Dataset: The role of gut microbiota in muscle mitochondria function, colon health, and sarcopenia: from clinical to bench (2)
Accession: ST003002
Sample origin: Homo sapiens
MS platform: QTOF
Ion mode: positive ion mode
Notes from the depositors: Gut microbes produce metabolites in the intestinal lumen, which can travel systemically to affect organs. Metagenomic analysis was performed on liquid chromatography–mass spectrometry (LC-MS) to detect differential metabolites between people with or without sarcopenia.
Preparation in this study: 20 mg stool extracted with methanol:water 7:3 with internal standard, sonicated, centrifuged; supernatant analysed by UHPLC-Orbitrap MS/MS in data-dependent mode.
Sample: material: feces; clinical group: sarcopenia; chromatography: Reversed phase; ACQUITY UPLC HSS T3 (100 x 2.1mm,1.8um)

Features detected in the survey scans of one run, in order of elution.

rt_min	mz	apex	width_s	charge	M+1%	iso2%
3.70	243.123	6.2e2	3	-	-	-
3.70	281.076	5.2e2	3	-	-	-
3.70	253.105	4.4e2	22	-	-	-
3.70	119.086	4.3e2	4	-	-	-
3.70	229.191	3.4e2	3	-	-	-
3.71	165.090	7.2e2	24	-	-	-
3.71	126.091	7.0e2	4	-	-	-
3.71	189.131	5.7e2	5	-	-	-
3.71	140.107	4.8e2	5	-	-	-
3.71	337.165	4.3e2	14	-	-	-
3.71	291.137	3.9e2	2	-	-	-
3.71	133.102	3.9e2	13	-	-	-
3.71	214.108	3.4e2	4	-	-	-
3.71	83.086	3.4e2	4	-	-	-
3.71	274.163	2.5e2	3	-	-	-
3.72	180.978	1.5e3	99	-	-	-
3.72	546.232	5.0e2	2	-	-	-
3.73	357.200	4.5e2	6	-	-	-
3.73	629.312	4.0e2	2	-	-	-
3.74	174.113	9.0e2	3	-	-	-
3.74	270.181	5.2e2	3	-	-	-
3.74	130.159	4.2e2	15	-	-	-
3.75	357.119	6.4e2	3	-	-	-
3.75	244.191	4.0e2	2	-	-	-
3.75	289.116	1.0e3	3	-	-	-
3.75	195.101	3.9e2	16	-	-	-
3.75	280.190	3.8e2	3	-	-	-
3.75	137.097	3.3e2	18	-	-	-
3.75	353.207	3.0e2	3	-	-	-
3.77	377.166	5.7e2	5	-	-	-
3.77	265.142	5.0e2	45	-	-	-
3.78	221.116	1.0e3	42	-	-	-
3.78	697.359	7.3e2	2	-	-	-
3.78	350.175	5.0e2	3	-	-	-
3.78	213.043	4.9e2	2	-	-	-
3.78	338.967	3.6e2	15	-	-	-
3.78	279.159	3.4e2	8	-	-	-
3.78	198.114	3.3e2	2	-	-	-
3.79	266.137	1.0e3	4	-	-	-
3.79	321.174	3.5e2	8	-	-	-
3.79	244.155	3.0e2	2	-	-	-
3.80	194.117	1.3e3	5	1	21	-
3.80	267.121	7.8e2	10	-	-	-
3.80	223.094	6.6e2	39	-	-	-
3.80	109.101	4.9e2	20	-	-	-
3.80	191.107	4.7e2	5	-	-	-
3.80	149.096	4.5e2	6	-	-	-
3.80	111.044	3.5e2	6	-	-	-
3.80	167.106	1.4e3	29	-	-	-
3.80	256.964	1.4e3	97	-	-	-
3.80	303.101	6.6e2	3	-	-	-
3.80	314.207	5.5e2	3	-	-	-
3.80	372.164	4.9e2	3	-	-	-
3.80	263.126	4.9e2	35	-	-	-
3.80	288.180	4.1e2	3	-	-	-
3.81	205.122	4.7e2	42	-	-	-
3.81	323.185	4.4e2	50	-	-	-
3.81	107.966	3.0e2	4	-	-	-
3.81	271.154	3.0e2	7	-	-	-
3.81	199.094	2.8e2	4	-	-	-
3.82	279.169	1.4e3	4	1	26	-
3.82	148.076	6.9e2	3	-	-	-
3.82	247.144	6.0e2	3	-	-	-
3.82	290.195	5.4e2	2	-	-	-
3.82	350.231	3.9e2	7	-	-	-
3.83	657.365	1.5e3	3	1	25	-
3.83	99.044	7.3e2	52	-	-	-
3.83	312.178	4.8e2	2	-	-	-
3.83	208.097	4.5e2	3	-	-	-
3.83	277.145	2.5e2	3	-	-	-
3.84	323.146	3.7e2	10	-	-	-
3.84	235.132	3.6e2	7	-	-	-
3.84	81.034	3.2e2	10	-	-	-
3.84	237.110	9.2e2	25	-	-	-
3.84	81.070	7.0e2	47	-	-	-
3.84	155.107	6.4e2	17	-	-	-
3.84	309.130	4.6e2	50	-	-	-
3.84	172.134	4.2e2	14	-	-	-
3.85	239.126	1.2e3	33	-	-	-
3.85	337.168	6.0e2	14	-	-	-
3.85	299.147	3.8e2	7	-	-	-
3.85	71.953	2.8e2	4	-	-	-
3.86	361.173	1.3e3	3	-	-	-
3.86	183.101	1.0e3	19	-	-	-
3.86	297.131	4.3e2	43	-	-	-
3.86	285.169	4.0e2	2	-	-	-
3.86	321.170	3.6e2	7	-	-	-
3.86	320.171	3.5e2	2	-	-	-
3.86	121.101	3.5e2	7	-	-	-
3.86	77.039	3.0e2	3	-	-	-
3.87	267.158	1.2e3	4	-	-	-
3.87	736.430	1.1e3	3	1	34	-
3.87	385.219	6.6e2	5	-	-	-
3.87	163.112	6.5e2	8	-	-	-
3.87	341.135	6.0e2	3	-	-	-
3.87	741.385	5.6e2	2	-	-	-
3.87	175.148	5.6e2	2	-	-	-
3.87	265.190	4.6e2	4	-	-	-
3.87	263.163	3.5e2	3	-	-	-
3.87	255.121	3.5e2	25	-	-	-
3.87	111.080	3.4e2	5	-	-	-
3.87	253.105	3.2e2	8	-	-	-
3.87	379.173	2.5e2	4	-	-	-
3.88	241.144	1.1e3	9	-	-	-
3.88	291.126	9.9e2	2	-	-	-
3.88	283.153	5.3e2	39	-	-	-
3.88	97.065	4.2e2	13	-	-	-
3.89	269.141	1.1e3	3	-	-	-
3.89	232.028	7.5e2	2	-	-	-
3.89	197.117	7.5e2	44	-	-	-
3.89	146.060	5.3e2	2	-	-	-
3.89	496.303	3.9e2	2	-	-	-
3.89	151.075	3.6e2	4	-	-	-
3.89	273.063	7.7e2	2	-	-	-
3.89	95.085	5.5e2	53	-	-	-
3.89	335.147	3.0e2	12	-	-	-
3.90	223.132	1.3e3	44	-	-	-
3.90	188.164	8.1e2	3	-	-	-
3.90	85.065	4.3e2	51	-	-	-
3.90	199.095	2.9e2	2	-	-	-
3.91	226.107	1.1e3	4	-	-	-
3.91	701.390	9.5e2	2	-	-	-
3.91	430.233	5.8e2	7	-	-	-
3.91	107.086	5.6e2	30	-	-	-
3.91	118.086	4.7e2	3	-	-	-
3.91	309.177	4.7e2	3	-	-	-
3.91	214.108	4.4e2	17	-	-	-
3.91	307.162	3.9e2	2	-	-	-
3.92	166.087	6.5e2	4	-	-	-
3.92	355.233	3.5e2	2	-	-	-
3.92	338.967	3.1e2	5	-	-	-
3.92	159.992	2.9e2	9	-	-	-
3.93	287.197	6.4e2	2	-	-	-
3.93	311.182	5.5e2	3	-	-	-
3.93	137.060	2.7e2	9	-	-	-
3.94	145.134	1.1e3	3	-	-	-
3.94	198.113	9.3e2	2	-	-	-
3.94	518.317	6.2e2	4	-	-	-
3.94	262.981	4.1e2	36	-	-	-
3.94	177.948	2.8e2	5	-	-	-
3.94	196.097	1.0e3	8	-	-	-
3.94	311.146	5.4e2	19	-	-	-
3.95	780.457	6.7e2	2	-	-	-
3.95	125.096	6.1e2	13	-	-	-
3.95	520.793	5.9e2	4	-	-	-
3.95	292.190	4.0e2	2	-	-	-
3.96	180.102	4.7e2	11	-	-	-
3.96	262.180	4.5e2	2	-	-	-
3.96	518.819	3.4e2	2	-	-	-
3.96	305.186	3.0e2	5	-	-	-
3.97	299.177	3.5e2	3	-	-	-
3.97	151.075	3.0e2	6	-	-	-
3.97	113.096	2.8e2	4	-	-	-
3.97	121.102	2.8e2	6	-	-	-
3.98	350.195	3.8e2	3	-	-	-
3.99	126.091	5.6e2	6	-	-	-
3.99	265.190	4.4e2	3	-	-	-
3.99	353.206	3.7e2	7	-	-	-
3.99	204.124	3.7e2	2	-	-	-
3.99	130.159	3.4e2	16	-	-	-
3.99	341.194	3.0e2	9	-	-	-
3.99	182.081	1.4e3	6	-	-	-
3.99	266.175	8.2e2	5	-	-	-
3.99	745.416	7.4e2	2	-	-	-
3.99	378.154	7.1e2	5	-	-	-
3.99	379.248	5.2e2	2	-	-	-
3.99	363.128	4.8e2	7	-	-	-
4.00	164.071	9.9e2	6	-	-	-
4.00	238.108	6.1e2	3	-	-	-
4.00	355.185	5.2e2	3	-	-	-
4.00	123.081	4.6e2	45	-	-	-
4.00	210.113	3.5e2	3	-	-	-
4.00	383.203	2.7e2	5	-	-	-
4.01	202.050	1.1e3	4	-	-	-
4.01	198.113	9.6e2	3	-	-	-
4.01	540.329	9.0e2	4	2	58	-
4.01	542.807	8.6e2	4	2	46	-
4.01	196.033	4.6e2	2	-	-	-
4.01	307.164	3.9e2	2	-	-	-
4.01	107.049	2.9e2	3	-	-	-
4.02	158.118	1.4e3	3	-	-	-
4.02	321.177	7.3e2	7	-	-	-
4.02	309.178	4.1e2	6	-	-	-
4.02	237.060	4.1e2	3	-	-	-
4.02	278.036	3.8e2	3	-	-	-
4.02	288.181	3.2e2	3	-	-	-
4.02	271.154	3.0e2	6	-	-	-
4.02	141.091	2.8e2	3	-	-	-
4.03	264.195	9.2e2	4	-	-	-
4.03	824.480	4.9e2	2	-	-	-
4.03	377.166	3.8e2	5	-	-	-
4.03	251.183	3.1e2	3	-	-	-
4.03	323.146	2.6e2	3	-	-	-
4.04	273.167	1.0e3	6	-	-	-
4.04	272.196	8.0e2	5	-	-	-
4.04	400.136	2.7e2	4	-	-	-
4.04	111.044	2.6e2	5	-	-	-
4.04	184.096	5.3e2	7	-	-	-
4.04	299.182	3.0e2	5	-	-	-
4.04	381.189	2.9e2	4	-	-	-
4.05	244.117	1.1e3	3	-	-	-
4.05	564.820	9.7e2	4	2	58	-
4.05	248.089	7.8e2	2	-	-	-
4.05	150.092	6.6e2	2	-	-	-
4.05	266.100	6.1e2	3	-	-	-
4.05	255.159	6.0e2	33	-	-	-
4.06	562.343	1.4e3	4	2	50	-
4.06	212.129	3.9e2	25	-	-	-
4.06	265.193	3.7e2	3	-	-	-
4.06	156.102	3.5e2	16	-	-	-
4.07	784.487	1.2e3	3	-	-	-
4.07	244.028	7.0e2	4	-	-	-
4.07	403.740	6.5e2	2	-	-	-
4.07	401.262	6.2e2	2	-	-	-
4.07	789.443	4.4e2	2	-	-	-
4.07	81.034	3.1e2	6	-	-	-
4.07	132.045	2.8e2	2	-	-	-
4.08	222.076	1.4e3	4	-	-	-
4.08	291.113	9.7e2	3	-	-	-
4.08	176.070	9.4e2	4	-	-	-
4.08	349.118	8.1e2	4	-	-	-
4.08	307.108	5.3e2	3	-	-	-
4.08	361.118	4.9e2	2	-	-	-
4.08	134.060	4.7e2	3	-	-	-
4.08	118.066	4.3e2	3	-	-	-
4.08	158.060	3.9e2	2	-	-	-
4.08	77.039	3.5e2	4	-	-	-
4.08	285.055	3.5e2	2	-	-	-
4.08	306.205	3.1e2	2	-	-	-
4.08	331.163	2.5e2	4	-	-	-
4.09	275.118	6.5e2	4	-	-	-
4.09	333.123	6.3e2	3	-	-	-
4.09	206.081	6.3e2	3	-	-	-
4.09	263.120	5.4e2	2	-	-	-
4.09	91.055	4.5e2	32	-	-	-
4.09	162.054	4.2e2	3	-	-	-
4.09	292.118	3.8e2	3	-	-	-
4.09	350.232	3.2e2	5	-	-	-
4.09	595.343	2.6e2	5	-	-	-
4.09	253.116	4.8e2	2	-	-	-
4.09	380.199	4.0e2	2	-	-	-
4.09	267.158	3.5e2	11	-	-	-
4.10	337.172	8.7e2	10	-	-	-
4.10	359.157	5.9e2	5	-	-	-
4.11	269.137	5.3e2	14	-	-	-
4.11	371.217	4.6e2	4	-	-	-
4.11	358.232	2.6e2	2	-	-	-
4.12	584.355	1.4e3	4	2	64	-
4.12	586.833	1.3e3	4	2	53	-
4.12	227.113	7.2e2	2	-	-	-
4.12	281.175	6.5e2	38	-	-	-
4.12	246.064	4.9e2	2	-	-	-
4.12	141.023	3.2e2	2	-	-	-
4.12	153.091	3.0e2	5	-	-	-
4.13	109.101	7.8e2	4	-	-	-
4.13	285.131	3.4e2	6	-	-	-
4.14	828.514	1.2e3	3	1	29	-
4.14	423.275	6.7e2	2	-	-	-
4.14	425.752	6.5e2	2	2	53	-
4.14	323.147	2.7e2	2	-	-	-
4.14	288.181	2.5e2	3	-	-	-
4.14	195.102	2.4e2	5	-	-	-
4.15	295.152	1.1e3	34	-	-	-
4.15	253.104	5.7e2	3	-	-	-
4.15	299.183	3.5e2	8	-	-	-
4.16	608.846	1.5e3	3	2	53	-
4.16	606.369	1.5e3	4	2	60	-
4.17	353.207	7.4e2	4	-	-	-
4.17	207.137	3.0e2	3	-	-	-
4.17	141.091	2.9e2	6	-	-	-
4.18	313.161	3.4e2	2	-	-	-
4.18	271.153	2.9e2	4	-	-	-
4.19	293.136	7.5e2	39	-	-	-
4.19	369.201	3.4e2	5	-	-	-
4.19	609.850	3.0e2	2	-	-	-
4.19	392.243	5.1e2	3	-	-	-
4.19	263.126	3.8e2	7	-	-	-
4.19	314.196	2.6e2	2	-	-	-
4.20	445.288	8.0e2	3	2	53	-
4.20	872.540	6.9e2	2	-	-	-
4.20	447.766	6.1e2	3	2	69	-
4.20	279.158	5.8e2	48	-	-	-
4.20	383.212	4.5e2	3	-	-	-
4.20	175.028	3.7e2	11	-	-	-
4.20	213.148	3.6e2	15	-	-	-
4.20	214.988	3.3e2	4	-	-	-
4.20	363.177	3.2e2	3	-	-	-
4.20	377.165	3.2e2	3	-	-	-
4.20	332.205	3.2e2	9	-	-	-
4.20	381.188	3.1e2	10	-	-	-
4.21	628.381	1.5e3	4	2	65	-
4.21	633.337	4.2e2	4	-	-	-
4.21	321.131	3.9e2	2	-	-	-
4.21	335.195	3.8e2	6	-	-	-
4.22	376.259	1.5e3	4	-	-	-
4.22	630.859	1.4e3	4	2	60	-
4.22	355.185	6.9e2	3	-	-	-
4.22	262.981	4.8e2	12	-	-	-
4.22	338.967	3.7e2	5	-	-	-
4.22	84.081	3.1e2	7	-	-	-
4.22	93.070	3.1e2	5	-	-	-
4.23	180.978	1.3e3	17	-	-	-
4.23	253.143	8.6e2	29	-	-	-
4.23	237.148	6.7e2	30	-	-	-
4.23	309.178	5.5e2	5	-	-	-
4.23	100.076	3.5e2	3	-	-	-
4.23	97.065	3.2e2	7	-	-	-
4.23	153.092	2.5e2	2	-	-	-
4.24	194.118	1.3e3	6	-	-	-
4.24	279.207	5.7e2	3	-	-	-
4.24	359.110	4.1e2	2	-	-	-
4.24	391.184	3.3e2	2	-	-	-
4.24	367.208	3.2e2	8	-	-	-
4.25	650.394	1.3e3	4	2	61	-
4.25	135.117	4.7e2	3	-	-	-
4.25	219.137	3.5e2	4	-	-	-
4.25	107.967	3.3e2	10	-	-	-
4.25	141.040	3.0e2	8	-	-	-
4.26	652.872	1.4e3	4	2	57	-
4.26	467.301	8.2e2	2	2	42	-
4.26	469.780	7.2e2	2	2	54	-
4.26	195.138	4.9e2	23	-	-	-
4.26	916.565	4.8e2	2	-	-	-
4.26	223.094	4.7e2	3	-	-	-
4.26	655.351	3.5e2	2	-	-	-
4.27	331.162	4.7e2	4	-	-	-
4.27	91.055	4.5e2	6	-	-	-
4.27	137.096	4.4e2	3	-	-	-
4.27	197.154	4.1e2	7	-	-	-
4.28	334.165	8.2e2	3	-	-	-
4.28	670.404	5.8e2	3	-	-	-
4.28	448.341	4.9e2	4	-	-	-
4.28	291.133	4.4e2	2	-	-	-
4.28	335.145	4.0e2	5	-	-	-
4.28	267.158	3.4e2	5	-	-	-
4.29	265.024	5.4e2	2	-	-	-
4.29	104.993	4.8e2	28	-	-	-
4.29	430.331	4.4e2	3	-	-	-
4.29	130.159	4.0e2	18	-	-	-
4.29	100.076	4.0e2	4	-	-	-
4.29	339.227	3.5e2	2	-	-	-
4.29	472.255	3.4e2	2	-	-	-
4.29	159.992	3.2e2	5	-	-	-
4.29	672.407	1.2e3	4	2	68	-
4.29	383.215	8.4e2	3	-	-	-
4.30	674.885	1.0e3	4	2	61	-
4.30	285.158	6.2e2	2	-	-	-
4.30	236.129	4.6e2	2	-	-	-
4.30	677.361	3.3e2	2	-	-	-
4.31	491.792	5.2e2	3	-	-	-
4.31	336.166	4.6e2	2	-	-	-
4.32	489.315	8.7e2	2	-	-	-
4.33	277.106	6.9e2	2	-	-	-
4.33	272.128	6.7e2	10	-	-	-
4.33	317.099	4.1e2	2	-	-	-
4.33	695.424	2.5e2	3	-	-	-
4.34	301.104	1.1e3	3	-	-	-
4.34	694.420	1.0e3	3	2	59	-
4.34	289.193	6.8e2	4	-	-	-
4.34	405.245	4.5e2	8	-	-	-
4.34	309.167	3.1e2	9	-	-	-
4.34	376.259	1.3e3	4	-	-	-
4.34	696.898	8.9e2	4	2	67	-
4.34	83.085	5.8e2	10	-	-	-
4.34	264.075	5.6e2	7	-	-	-
4.34	201.086	5.1e2	6	-	-	-
4.34	55.054	5.1e2	10	-	-	-
4.34	57.071	4.7e2	8	-	-	-
4.34	187.120	3.9e2	6	-	-	-
4.34	261.148	2.8e2	2	-	-	-
4.35	492.367	1.2e3	3	1	29	-
4.36	474.357	1.1e3	3	1	29	-
4.36	101.096	6.2e2	8	-	-	-
4.36	95.085	2.8e2	3	-	-	-
4.37	511.327	7.3e2	2	-	-	-
4.37	513.806	4.7e2	2	-	-	-
4.38	194.118	1.2e3	3	-	-	-
4.38	716.433	8.7e2	3	2	64	-
4.38	245.123	4.3e2	5	-	-	-
4.38	241.144	3.5e2	7	-	-	-
4.38	283.083	3.0e2	4	-	-	-
4.39	718.911	8.0e2	4	2	77	-
4.39	337.170	4.2e2	3	-	-	-
4.39	484.279	9.0e2	3	-	-	-
4.41	430.331	1.0e3	3	-	-	-
4.41	229.228	7.9e2	3	-	-	-
4.41	269.137	3.5e2	3	-	-	-
4.42	227.059	5.3e2	2	-	-	-
4.42	740.924	4.8e2	4	2	77	-
4.43	319.153	9.3e2	3	-	-	-
4.43	297.168	8.8e2	4	-	-	-
4.43	278.211	7.5e2	4	-	-	-
4.43	533.340	6.2e2	3	-	-	-
4.43	535.817	5.6e2	2	-	-	-
4.43	738.447	5.1e2	5	2	78	-
4.43	302.987	4.4e2	2	-	-	-
4.43	267.121	3.4e2	3	-	-	-
4.43	500.274	3.4e2	3	-	-	-
4.43	261.148	8.8e2	3	-	-	-
4.43	357.179	8.3e2	5	-	-	-
